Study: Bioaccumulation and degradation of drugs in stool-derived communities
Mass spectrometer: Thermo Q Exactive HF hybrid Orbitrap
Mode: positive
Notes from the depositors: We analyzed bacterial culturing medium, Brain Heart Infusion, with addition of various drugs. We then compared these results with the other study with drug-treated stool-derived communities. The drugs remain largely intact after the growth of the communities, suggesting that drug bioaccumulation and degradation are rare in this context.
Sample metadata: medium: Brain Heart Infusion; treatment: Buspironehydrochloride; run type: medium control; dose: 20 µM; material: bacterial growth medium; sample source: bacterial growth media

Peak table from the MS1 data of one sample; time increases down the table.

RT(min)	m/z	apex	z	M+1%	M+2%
1.55	202.180	4.5e5	-	-	-
1.55	130.086	3.5e6	1	7	-
1.55	154.098	1.7e6	1	9	-
1.55	426.191	7.8e5	-	-	-
1.55	61.273	3.8e5	-	-	-
1.56	267.145	2.8e6	1	13	-
1.56	154.086	2.5e6	-	-	-
1.56	154.050	4.3e5	-	-	-
1.56	433.175	3.5e5	-	-	-
1.56	196.097	3.4e5	-	-	-
1.57	191.049	2.8e6	-	-	-
1.57	145.076	1.4e6	-	-	-
1.57	332.200	1.0e6	-	-	-
1.57	366.185	8.3e5	1	25	-
1.57	71.086	5.1e5	-	-	-
1.57	273.123	5.0e5	-	-	-
1.57	558.292	4.4e5	1	38	-
1.57	174.076	3.2e5	-	-	-
1.57	230.048	1.2e6	-	-	-
1.57	225.123	1.1e6	-	-	-
1.57	130.123	8.8e5	-	-	-
1.57	305.153	4.8e5	-	-	-
1.58	121.076	1.9e6	1	7	-
1.58	248.113	5.3e5	-	-	-
1.58	256.118	3.8e5	-	-	-
1.58	235.108	3.7e5	-	-	-
1.59	98.097	1.4e6	-	-	-
1.59	101.108	9.9e5	-	-	-
1.59	224.996	4.5e5	-	-	-
1.60	94.065	4.0e6	-	-	-
1.60	148.097	3.5e6	1	7	-
1.60	360.239	2.4e6	1	23	-
1.60	380.150	1.4e6	1	17	-
1.60	144.102	9.8e5	-	-	-
1.60	259.144	7.8e5	-	-	-
1.60	361.173	6.1e5	-	-	-
1.60	202.144	3.8e5	-	-	-
1.60	310.176	3.4e5	-	-	-
1.60	257.128	9.6e5	-	-	-
1.60	230.140	4.7e5	-	-	-
